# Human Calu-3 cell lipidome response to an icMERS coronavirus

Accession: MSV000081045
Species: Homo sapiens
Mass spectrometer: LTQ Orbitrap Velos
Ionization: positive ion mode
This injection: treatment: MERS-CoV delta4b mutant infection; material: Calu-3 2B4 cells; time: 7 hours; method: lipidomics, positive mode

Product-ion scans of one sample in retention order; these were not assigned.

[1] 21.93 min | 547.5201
245.250:7.5 / 263.286:12.5 / 268.275:38.3 / 280.257:100.0 / 443.381:8.9 / 461.446:8.1
487.499:3.7 / 529.608:7.1 / 530.437:10.9

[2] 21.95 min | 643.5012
445.316:20.0 / 475.312:5.7 / 482.260:2.7 / 489.380:2.6 / 501.381:2.9 / 531.376:56.0
556.211:2.6 / 557.443:13.7 / 613.485:3.3 / 643.498:100.0

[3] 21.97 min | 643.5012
302.269:3.5 / 364.235:4.7 / 378.304:6.2 / 445.432:11.4 / 531.408:100.0 / 557.545:8.9
558.579:4.8 / 613.565:9.0 / 625.652:6.7 / 634.997:4.0

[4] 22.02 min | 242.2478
88.069:39.4 / 102.055:17.2 / 135.104:15.1 / 183.146:8.9 / 186.117:12.8 / 200.156:35.9
207.248:12.7 / 224.202:68.1 / 225.214:100.0 / 226.142:8.1

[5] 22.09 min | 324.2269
198.100:6.3 / 212.095:6.1 / 226.159:5.5 / 254.259:6.7 / 268.291:6.6 / 279.053:4.0
282.235:6.1 / 306.337:25.5 / 307.243:8.9 / 324.225:100.0

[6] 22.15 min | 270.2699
137.097:2.1 / 165.158:2.2 / 233.230:5.9 / 234.259:5.9 / 235.257:51.5 / 252.305:10.5
253.269:100.0

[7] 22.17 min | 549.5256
264.267:9.6 / 265.243:6.8 / 268.298:17.5 / 269.279:33.8 / 270.257:18.4 / 280.297:44.3
281.254:100.0 / 282.291:56.7 / 531.515:11.1 / 532.473:7.8

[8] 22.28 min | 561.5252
245.284:4.2 / 246.232:4.2 / 265.258:7.3 / 280.253:53.9 / 281.295:100.0 / 282.267:50.1
443.407:4.7 / 461.337:6.8 / 543.529:22.4 / 544.631:25.9

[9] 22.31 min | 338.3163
198.228:13.2 / 235.252:12.6 / 237.191:10.0 / 240.276:12.2 / 254.237:19.9 / 268.048:11.0
282.289:11.0 / 296.369:38.0 / 320.290:100.0 / 321.401:59.1

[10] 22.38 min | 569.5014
302.134:23.4 / 465.315:43.2 / 483.292:35.9 / 484.343:38.7 / 509.294:58.6 / 511.424:22.0
551.391:59.0 / 552.578:100.0 / 553.493:24.2 / 560.900:20.8

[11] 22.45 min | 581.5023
286.344:18.8 / 314.298:49.6 / 496.559:18.2 / 497.509:17.6 / 507.435:19.3 / 521.608:33.4
523.598:50.7 / 524.510:23.4 / 563.682:75.2 / 564.567:100.0

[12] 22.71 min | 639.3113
337.023:3.4 / 338.027:3.5 / 393.087:4.2 / 394.090:7.5 / 395.092:6.9 / 526.184:13.7
527.187:31.0 / 582.246:21.6 / 583.249:100.0 / 639.312:14.1

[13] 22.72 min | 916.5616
147.117:4.9 / 239.047:3.5 / 337.024:22.2 / 393.087:32.3 / 469.118:10.5 / 525.180:56.4
581.243:100.0 / 637.306:6.8

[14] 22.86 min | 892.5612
256.264:13.2 / 337.024:2.1 / 393.087:6.9 / 525.181:24.0 / 581.243:100.0 / 637.306:28.0

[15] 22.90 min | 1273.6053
469.135:3.1 / 525.268:13.5 / 581.285:39.9 / 581.890:2.2 / 637.380:100.0

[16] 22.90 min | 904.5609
268.264:2.6 / 337.024:2.2 / 393.087:6.3 / 525.181:22.3 / 581.243:100.0 / 637.306:30.5

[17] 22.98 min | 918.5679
280.271:5.3 / 281.245:5.1 / 282.272:2.3 / 582.323:3.7 / 583.368:3.3 / 637.451:29.7
638.422:94.8 / 639.388:100.0 / 640.057:2.7

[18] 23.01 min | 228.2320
86.084:21.0 / 88.098:55.8 / 102.087:59.0 / 130.085:22.8 / 168.039:33.2 / 186.213:55.4
192.123:30.0 / 193.025:19.7 / 210.135:88.9 / 211.146:100.0

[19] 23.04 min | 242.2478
88.060:13.7 / 102.068:41.1 / 111.143:19.0 / 128.089:13.0 / 136.103:21.5 / 200.064:24.9
206.151:65.5 / 207.168:15.3 / 224.108:100.0 / 225.195:91.4

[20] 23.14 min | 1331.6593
504.982:5.8 / 659.536:27.5 / 693.510:13.9 / 694.508:6.1 / 695.298:16.1 / 719.453:10.4
1013.105:100.0 / 1105.640:39.4 / 1143.742:12.1 / 1278.025:5.8

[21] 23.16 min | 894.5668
582.296:2.1 / 637.444:25.0 / 638.409:89.0 / 639.347:100.0 / 640.017:3.5 / 659.344:2.5

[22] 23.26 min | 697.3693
393.083:6.8 / 445.235:5.7 / 465.292:5.4 / 525.180:12.0 / 557.969:5.6 / 577.520:9.1
581.242:100.0 / 599.501:7.7 / 637.306:71.8 / 659.292:11.9

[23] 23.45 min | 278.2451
109.888:12.8 / 119.162:11.0 / 120.086:11.0 / 138.044:11.7 / 141.128:10.5 / 199.793:11.6
248.224:11.5 / 278.247:100.0

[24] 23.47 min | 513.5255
256.263:51.4 / 257.267:100.0 / 258.270:49.6 / 495.848:2.1 / 496.912:2.1

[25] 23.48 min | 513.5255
256.245:54.0 / 257.260:100.0 / 258.252:57.1

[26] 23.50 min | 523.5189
104.107:36.0 / 184.074:100.0 / 395.378:3.0 / 506.361:21.3

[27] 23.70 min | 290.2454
109.117:5.2 / 121.076:4.9 / 135.095:6.0 / 149.168:5.9 / 178.064:11.2 / 189.174:5.3
191.233:9.0 / 192.137:11.2 / 272.320:100.0 / 273.210:17.3

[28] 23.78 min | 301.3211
119.971:64.3 / 135.135:56.0 / 194.099:60.6 / 211.202:71.1 / 235.035:58.2 / 254.770:46.5
283.284:100.0

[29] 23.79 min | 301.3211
119.090:4.5 / 135.134:8.8 / 149.162:5.5 / 179.130:5.5 / 191.199:5.1 / 203.169:7.2
248.297:6.5 / 265.120:8.1 / 283.337:100.0 / 284.210:16.5

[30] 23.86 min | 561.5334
256.263:25.1 / 289.214:15.3 / 294.282:29.5 / 306.372:100.0 / 443.284:12.2 / 461.413:10.9
499.526:13.6 / 503.428:20.5 / 543.493:30.3 / 544.522:35.1

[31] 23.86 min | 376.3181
113.060:0.5 / 131.069:0.5 / 302.246:0.9 / 376.319:100.0

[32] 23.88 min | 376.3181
83.099:7.6 / 111.066:7.6 / 112.977:32.1 / 130.962:100.0 / 167.167:8.6 / 302.276:27.7
321.159:26.9 / 348.290:7.2 / 358.313:39.0 / 359.351:16.4

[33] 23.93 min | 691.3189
184.197:44.9 / 546.673:39.2 / 609.491:44.4 / 615.745:35.4 / 629.534:34.0 / 630.443:65.6
631.586:42.4 / 635.490:37.0 / 672.573:39.6 / 673.624:100.0

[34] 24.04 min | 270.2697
211.116:2.3 / 217.179:6.2 / 228.164:3.8 / 235.189:20.2 / 252.275:15.6 / 253.199:100.0
254.115:3.1

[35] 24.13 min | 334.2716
166.123:2.5 / 222.185:3.9 / 304.261:100.0 / 334.271:14.6

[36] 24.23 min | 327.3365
98.984:100.0 / 174.991:18.2 / 185.916:10.2 / 190.989:9.8 / 200.821:9.9 / 209.097:19.6
228.787:10.0 / 268.273:18.3 / 300.333:10.0

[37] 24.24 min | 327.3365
175.037:8.7 / 209.191:7.0 / 215.176:7.7 / 229.215:8.5 / 250.997:100.0 / 253.296:12.9
255.305:5.7 / 271.307:6.9 / 309.300:51.7 / 310.357:19.1

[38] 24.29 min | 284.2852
112.072:2.6 / 157.122:2.5 / 185.210:2.5 / 199.215:2.5 / 228.288:2.8 / 247.214:6.8
248.235:23.7 / 249.219:50.0 / 266.251:39.0 / 267.247:100.0

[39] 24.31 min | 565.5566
248.257:2.1 / 266.270:3.0 / 282.317:50.0 / 283.300:100.0 / 284.294:53.2

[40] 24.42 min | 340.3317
81.012:20.6 / 183.005:16.1 / 267.314:84.0 / 280.242:100.0 / 291.248:14.4 / 294.310:16.3
295.312:18.1 / 296.303:16.3 / 298.323:73.8 / 323.255:56.6

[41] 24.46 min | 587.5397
282.263:38.1 / 289.304:19.1 / 306.271:100.0 / 446.532:26.7 / 489.399:29.8 / 513.452:14.0
527.482:10.3 / 545.235:13.1 / 569.557:59.4 / 570.535:20.2

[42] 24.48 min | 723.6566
184.073:10.3 / 187.938:6.4 / 214.910:5.6 / 234.998:4.9 / 248.885:5.3 / 301.253:100.0
301.755:26.0 / 344.191:6.0 / 362.210:5.7 / 694.343:9.3

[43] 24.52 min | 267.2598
95.042:9.0 / 97.101:10.4 / 98.049:7.5 / 109.104:7.1 / 111.121:6.9 / 150.172:7.6
164.088:8.5 / 166.199:7.6 / 248.247:100.0 / 249.244:42.3

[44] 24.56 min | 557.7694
371.329:21.9 / 417.395:34.4 / 483.257:19.8 / 497.434:60.6 / 522.549:23.1 / 523.524:19.6
539.509:100.0 / 540.487:87.1 / 541.636:25.4 / 549.041:55.8

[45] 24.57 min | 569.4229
286.296:5.8 / 288.285:100.0 / 383.273:5.3 / 428.719:12.1 / 481.344:4.2 / 485.276:4.9
508.233:3.8 / 509.325:5.4 / 551.406:24.2 / 552.366:15.0

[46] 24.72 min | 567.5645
282.337:25.4 / 283.343:71.5 / 284.274:100.0 / 285.278:74.2 / 286.195:13.0 / 493.410:10.6
495.524:25.0 / 507.490:16.2 / 549.452:36.0 / 567.565:45.6

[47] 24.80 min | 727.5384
364.240:18.1 / 445.239:37.5 / 446.224:100.0 / 586.782:42.8 / 629.693:65.5 / 639.506:13.8
667.330:16.3 / 668.581:76.5 / 671.438:18.8 / 709.626:48.3

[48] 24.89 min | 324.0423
95.085:100.0 / 106.903:77.3 / 118.974:80.1 / 149.134:88.5 / 196.209:87.1 / 207.811:78.4

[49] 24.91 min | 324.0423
214.271:18.2 / 236.184:14.7 / 247.282:12.8 / 265.246:24.3 / 267.206:14.1 / 281.298:11.3
282.354:26.5 / 288.326:16.7 / 306.333:100.0 / 307.343:53.2

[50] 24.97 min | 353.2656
109.127:36.7 / 111.132:26.0 / 123.077:44.8 / 137.081:23.4 / 151.146:100.0 / 165.215:36.7
191.190:34.2 / 247.264:22.9 / 293.195:22.4 / 317.358:92.2

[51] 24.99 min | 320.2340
109.133:12.7 / 170.093:7.7 / 196.088:8.7 / 210.245:13.7 / 211.017:10.0 / 221.273:8.8
240.271:9.9 / 285.290:52.2 / 302.289:36.4 / 303.313:100.0

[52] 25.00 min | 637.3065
147.117:3.0 / 239.047:2.0 / 337.024:15.5 / 393.087:26.5 / 469.119:7.6 / 525.181:51.5
581.243:100.0 / 637.306:6.9

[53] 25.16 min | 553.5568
265.289:2.1 / 266.301:2.8 / 270.284:28.1 / 271.288:55.2 / 272.284:29.7 / 282.313:49.5
283.303:100.0 / 284.284:55.5 / 535.551:3.2

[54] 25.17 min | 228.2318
88.091:44.3 / 102.057:30.6 / 116.102:32.4 / 128.138:13.4 / 151.031:10.6 / 158.149:16.6
170.153:20.5 / 175.091:16.8 / 210.192:75.1 / 211.185:100.0

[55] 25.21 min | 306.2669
149.015:3.8 / 166.147:8.0 / 169.978:4.7 / 176.140:4.5 / 191.174:3.6 / 210.142:3.7
222.216:3.2 / 271.233:30.8 / 288.197:25.3 / 289.206:100.0

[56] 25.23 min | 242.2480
102.037:9.9 / 144.152:6.1 / 184.101:14.7 / 200.181:13.8 / 201.164:7.8 / 205.150:7.1
206.201:5.9 / 207.196:29.1 / 224.128:36.8 / 225.180:100.0

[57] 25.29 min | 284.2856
150.109:2.2 / 185.218:2.2 / 228.281:2.7 / 248.261:8.5 / 249.256:50.3 / 266.295:13.9
267.266:100.0

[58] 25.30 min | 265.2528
95.038:11.6 / 97.081:8.5 / 109.121:7.6 / 111.044:6.8 / 135.065:7.2 / 149.050:7.6
151.092:7.9 / 247.210:55.3 / 248.200:100.0 / 265.256:61.7

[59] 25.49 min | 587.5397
305.315:14.4 / 306.230:24.8 / 489.352:16.5 / 513.418:14.3 / 527.416:21.3 / 530.521:43.8
531.401:100.0 / 532.384:35.0 / 569.514:60.6 / 570.361:22.9

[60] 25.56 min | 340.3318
265.290:10.9 / 266.287:22.0 / 269.243:66.7 / 280.226:9.7 / 287.230:17.6 / 294.158:9.6
309.367:40.4 / 310.376:8.2 / 322.330:100.0 / 323.316:80.2

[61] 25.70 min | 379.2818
219.203:6.1 / 305.314:7.9 / 319.243:9.5 / 320.220:29.0 / 323.097:9.6 / 333.320:9.8
343.301:16.6 / 361.318:100.0 / 362.261:13.1 / 370.804:8.0

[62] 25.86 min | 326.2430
183.104:5.6 / 226.233:3.6 / 251.087:29.1 / 266.183:10.5 / 267.310:17.0 / 283.306:5.2
290.332:12.3 / 298.350:69.6 / 308.322:100.0 / 309.308:25.3

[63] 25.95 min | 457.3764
291.158:17.8 / 373.143:20.2 / 383.321:16.2 / 394.294:19.2 / 397.147:33.8 / 399.322:63.8
401.266:32.6 / 412.313:15.0 / 439.371:100.0 / 440.485:53.7

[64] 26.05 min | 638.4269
184.073:58.4 / 337.024:10.6 / 338.027:7.1 / 393.087:17.9 / 394.089:16.1 / 470.119:6.8
525.179:19.0 / 526.184:50.2 / 581.242:14.8 / 582.246:100.0

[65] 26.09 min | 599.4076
219.109:100.0 / 220.054:80.6 / 221.097:49.9 / 311.251:12.2 / 318.246:10.9 / 526.356:9.7
563.568:9.4 / 581.533:42.0 / 582.487:47.5 / 591.018:13.8

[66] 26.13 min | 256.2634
88.080:43.1 / 102.035:41.9 / 116.042:9.8 / 165.135:7.9 / 196.168:10.8 / 200.222:18.1
203.191:11.3 / 221.200:66.0 / 222.016:8.7 / 239.156:100.0

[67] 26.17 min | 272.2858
88.122:17.6 / 101.939:15.1 / 149.981:16.1 / 211.139:14.9 / 212.134:14.5 / 231.107:18.4
236.177:34.3 / 244.300:24.2 / 254.231:87.0 / 255.159:100.0

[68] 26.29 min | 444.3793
90.112:5.9 / 120.966:12.8 / 160.983:5.4 / 176.993:100.0 / 182.052:6.4 / 226.949:6.4
311.295:43.8 / 356.954:5.3 / 365.302:14.7 / 444.385:12.8

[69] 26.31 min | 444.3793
176.948:63.5 / 311.271:49.7 / 341.346:11.2 / 360.276:9.4 / 384.379:25.0 / 385.343:13.0
408.843:13.1 / 426.418:36.7 / 427.398:100.0 / 429.349:23.6

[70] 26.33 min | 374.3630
221.217:5.2 / 235.180:5.7 / 249.250:5.9 / 255.199:5.0 / 277.263:5.5 / 314.295:7.2
315.252:5.4 / 319.256:8.4 / 327.397:14.6 / 357.365:100.0

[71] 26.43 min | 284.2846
171.124:2.4 / 185.204:2.7 / 199.123:2.8 / 213.134:2.6 / 228.242:2.4 / 247.195:6.9
248.219:11.4 / 249.192:50.9 / 266.242:26.5 / 267.229:100.0

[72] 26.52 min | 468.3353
294.316:60.2 / 295.319:47.9 / 296.322:100.0 / 312.326:25.2 / 313.330:24.4 / 314.333:55.7
393.297:6.4 / 394.298:19.8 / 450.325:63.6 / 468.335:74.5

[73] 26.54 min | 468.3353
312.339:5.5 / 313.310:5.8 / 314.326:15.3 / 425.308:7.0 / 448.345:3.0 / 449.484:10.1
450.360:100.0 / 451.358:3.9

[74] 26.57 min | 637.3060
165.031:45.3 / 241.063:16.2 / 297.125:24.7 / 337.024:14.5 / 353.188:100.0 / 393.087:17.9
525.166:16.0 / 525.229:19.2 / 581.219:15.6 / 581.292:30.5

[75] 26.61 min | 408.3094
221.283:5.5 / 249.166:6.1 / 250.146:16.8 / 326.362:6.1 / 327.354:6.5 / 348.287:13.0
363.360:100.0 / 364.340:3.8 / 390.422:33.1 / 391.331:38.5

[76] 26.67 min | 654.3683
496.338:3.5 / 511.441:13.0 / 569.328:12.0 / 578.470:3.6 / 579.773:4.0 / 593.342:7.0
594.455:7.0 / 598.277:6.9 / 610.911:5.5 / 637.323:100.0

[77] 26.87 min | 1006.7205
273.150:26.6 / 277.179:100.0 / 291.127:50.1 / 295.244:79.7 / 351.317:46.4 / 369.377:27.5
533.433:28.8 / 535.525:25.6 / 627.591:43.3 / 989.649:37.7

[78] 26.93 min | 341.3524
128.954:92.8 / 141.097:7.3 / 149.900:7.5 / 225.864:7.5 / 234.918:23.8 / 271.282:16.6
296.296:12.6 / 321.009:7.2 / 324.984:14.4 / 341.357:100.0

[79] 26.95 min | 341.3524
136.952:15.4 / 239.249:21.8 / 255.248:18.8 / 281.211:20.7 / 287.306:17.6 / 296.232:28.6
313.323:41.0 / 323.281:100.0 / 324.367:38.5 / 325.135:31.1

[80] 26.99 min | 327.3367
132.864:6.9 / 237.299:6.3 / 243.216:6.2 / 250.895:75.9 / 255.289:9.7 / 267.204:14.8
271.259:5.6 / 291.181:5.7 / 309.282:100.0 / 310.324:37.0

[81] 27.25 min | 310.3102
142.087:13.1 / 156.065:14.8 / 198.156:16.0 / 212.240:14.7 / 247.236:27.0 / 254.319:19.3
265.284:21.7 / 275.329:46.8 / 292.246:36.5 / 293.264:100.0

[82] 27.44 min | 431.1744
160.922:93.2 / 179.044:27.0 / 225.032:43.9 / 311.275:70.6 / 319.000:77.5 / 320.927:79.9
335.156:33.6 / 343.123:87.6 / 361.147:26.3 / 375.127:100.0

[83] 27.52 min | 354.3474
103.068:56.1 / 123.082:5.9 / 175.053:26.5 / 267.127:9.2 / 270.079:9.0 / 285.012:14.1
295.330:6.9 / 319.325:12.5 / 336.375:100.0 / 337.364:34.2

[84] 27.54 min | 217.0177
95.033:15.9 / 125.015:12.9 / 129.024:15.0 / 147.091:13.1 / 155.077:100.0 / 157.086:49.7
159.101:12.8 / 161.152:17.8 / 173.078:80.6 / 199.094:70.9

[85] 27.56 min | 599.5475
254.943:31.7 / 465.278:34.1 / 503.279:40.6 / 514.183:46.5 / 523.264:31.3 / 543.182:32.0
555.268:57.9 / 581.229:87.7 / 581.910:100.0 / 582.586:64.2

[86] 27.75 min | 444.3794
300.311:59.7 / 325.371:25.2 / 360.090:20.8 / 367.286:15.0 / 371.375:22.0 / 384.240:12.2
388.331:22.0 / 426.421:100.0 / 427.437:49.7 / 429.214:40.0

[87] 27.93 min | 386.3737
204.243:11.4 / 209.217:9.3 / 218.257:15.4 / 293.186:8.6 / 298.222:9.8 / 326.216:23.8
328.277:10.7 / 340.785:20.3 / 341.387:20.4 / 369.416:100.0

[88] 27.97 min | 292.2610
109.066:10.8 / 123.099:11.0 / 137.147:9.4 / 154.120:7.8 / 165.212:11.6 / 207.078:19.6
247.985:11.4 / 250.086:8.1 / 274.259:100.0 / 275.277:77.6

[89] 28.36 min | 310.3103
184.146:7.5 / 219.254:7.1 / 226.234:14.3 / 254.269:10.4 / 257.183:27.9 / 265.261:16.4
268.257:5.6 / 275.318:43.8 / 292.219:62.2 / 293.261:100.0

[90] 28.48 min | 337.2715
151.001:9.3 / 239.209:9.7 / 249.136:12.0 / 277.257:9.0 / 281.232:20.6 / 291.308:11.0
301.301:19.4 / 307.303:61.5 / 319.289:100.0 / 320.326:15.5

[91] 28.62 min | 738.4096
135.081:4.9 / 149.097:3.1 / 163.149:2.3 / 191.143:16.7 / 213.125:55.6 / 340.128:2.8
530.265:3.1 / 532.280:2.6 / 548.274:100.0 / 738.408:98.4

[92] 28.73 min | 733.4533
183.995:100.0 / 185.106:14.6 / 495.495:13.5 / 604.387:11.8 / 648.539:23.6 / 674.566:16.9
675.649:16.7 / 690.429:16.5 / 715.623:41.2 / 716.598:51.4

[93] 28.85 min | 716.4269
184.050:11.2 / 207.132:53.5 / 285.216:6.9 / 410.228:100.0 / 508.308:6.4 / 548.329:46.5
604.674:14.3 / 660.507:31.4 / 698.635:6.2 / 699.490:9.1

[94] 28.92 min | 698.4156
191.147:7.8 / 452.278:19.7 / 508.321:31.4 / 586.240:9.3 / 600.658:8.2 / 611.650:7.4
642.395:100.0 / 653.535:8.1 / 680.605:7.4 / 681.624:7.2

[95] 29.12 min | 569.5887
128.954:2.9 / 284.295:56.7 / 285.298:100.0 / 286.301:47.1

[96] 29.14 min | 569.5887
284.322:51.8 / 285.313:100.0 / 286.299:54.5

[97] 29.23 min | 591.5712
306.336:43.8 / 307.303:100.0 / 308.375:54.8 / 453.007:4.0 / 507.231:6.2 / 531.460:12.9
532.548:6.4 / 533.513:4.8 / 573.612:17.3 / 574.586:11.9

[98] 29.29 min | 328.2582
175.044:16.3 / 242.917:20.0 / 251.026:47.8 / 251.987:24.8 / 252.989:95.7 / 268.204:19.1
292.285:17.7 / 298.307:29.3 / 301.251:14.4 / 311.347:100.0

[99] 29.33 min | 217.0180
94.969:7.8 / 113.139:7.2 / 113.992:10.1 / 129.081:14.3 / 130.008:19.4 / 155.123:71.2
157.195:69.7 / 173.136:85.3 / 189.102:15.3 / 199.155:100.0

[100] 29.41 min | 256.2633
102.131:10.8 / 116.061:11.0 / 143.983:14.9 / 151.066:5.6 / 172.218:10.1 / 196.213:24.0
215.198:7.7 / 228.225:5.8 / 238.247:60.3 / 239.233:100.0

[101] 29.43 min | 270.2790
124.057:9.8 / 163.100:11.9 / 195.070:9.0 / 207.027:19.7 / 210.227:22.4 / 217.259:13.3
228.032:21.1 / 235.257:42.8 / 252.249:92.5 / 253.283:100.0

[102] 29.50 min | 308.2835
90.105:2.5 / 108.983:2.4 / 126.101:2.4 / 139.109:2.3 / 258.245:2.2 / 267.818:2.3
273.259:9.3 / 290.172:3.9 / 291.270:11.7 / 308.282:100.0

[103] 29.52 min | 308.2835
95.123:10.2 / 100.098:4.9 / 123.141:6.8 / 128.107:7.4 / 248.098:8.3 / 267.142:6.9
273.111:19.8 / 280.115:7.2 / 290.160:28.7 / 291.218:100.0

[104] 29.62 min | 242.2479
152.126:18.1 / 168.974:17.5 / 187.132:22.0 / 189.130:30.1 / 200.087:12.7 / 207.108:24.6
223.176:14.5 / 224.232:79.6 / 225.172:100.0 / 226.123:37.3

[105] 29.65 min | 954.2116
340.156:15.2 / 552.271:4.8 / 580.218:100.0 / 598.218:74.2 / 600.843:3.3 / 834.636:4.7
867.629:3.3 / 869.864:3.9 / 935.773:3.0 / 936.829:7.8

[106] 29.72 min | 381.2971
151.098:10.0 / 165.184:6.6 / 225.268:6.0 / 237.228:6.7 / 283.352:8.3 / 321.272:8.7
335.388:16.1 / 345.298:14.0 / 363.394:100.0 / 364.377:12.4

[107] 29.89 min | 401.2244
289.163:4.4 / 301.243:5.2 / 311.277:8.2 / 341.353:5.1 / 345.149:100.0 / 346.222:14.4
355.316:8.9 / 365.350:7.0 / 383.294:47.9 / 384.370:6.5

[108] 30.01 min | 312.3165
185.164:2.0 / 213.250:2.1 / 256.232:2.4 / 275.261:4.2 / 276.318:4.1 / 277.303:48.7
294.310:10.3 / 295.298:100.0

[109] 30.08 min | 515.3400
205.075:10.3 / 417.388:10.0 / 430.198:31.9 / 433.237:14.9 / 441.358:24.7 / 457.254:10.5
459.336:100.0 / 496.698:10.9 / 497.529:68.3 / 498.421:29.7

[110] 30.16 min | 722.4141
213.068:3.8 / 532.310:100.0 / 533.289:21.0 / 705.528:3.2 / 722.420:75.7

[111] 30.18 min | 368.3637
106.123:4.0 / 283.031:3.0 / 296.334:3.1 / 309.344:5.2 / 324.316:2.9 / 327.331:2.9
332.353:4.9 / 340.405:100.0 / 350.396:38.6 / 351.378:10.2

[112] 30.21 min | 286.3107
268.300:3.0 / 286.310:100.0

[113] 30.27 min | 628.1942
223.002:52.4 / 341.389:37.5 / 355.163:19.2 / 371.136:100.0 / 543.401:17.0 / 568.403:18.5
569.560:16.7 / 593.106:32.5 / 609.852:35.1 / 611.540:35.2

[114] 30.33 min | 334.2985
165.210:5.1 / 170.165:5.2 / 219.212:9.4 / 220.179:5.5 / 221.224:6.8 / 252.243:4.5
275.266:7.4 / 299.236:24.7 / 316.334:46.5 / 317.386:100.0

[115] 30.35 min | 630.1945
222.961:33.5 / 372.195:39.1 / 373.163:100.0 / 447.203:29.6 / 525.460:29.8 / 545.499:27.8
595.135:34.2 / 611.545:32.1 / 612.599:49.3 / 613.580:35.7

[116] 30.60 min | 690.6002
184.040:45.5 / 331.222:31.9 / 332.290:37.4 / 381.305:38.7 / 385.212:23.5 / 630.656:63.8
632.448:25.2 / 663.959:21.9 / 672.482:100.0 / 673.386:72.0

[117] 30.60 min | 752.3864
184.073:4.8 / 191.144:2.9 / 213.126:6.0 / 245.115:4.2 / 530.263:12.0 / 562.253:89.7
652.299:4.2 / 694.345:3.1 / 695.315:2.8 / 752.389:100.0

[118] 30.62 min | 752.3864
468.320:7.5 / 477.334:6.9 / 530.304:100.0 / 546.410:9.7 / 548.475:6.9 / 562.304:77.6
694.725:8.1 / 695.501:14.7 / 709.555:17.9 / 735.690:6.4
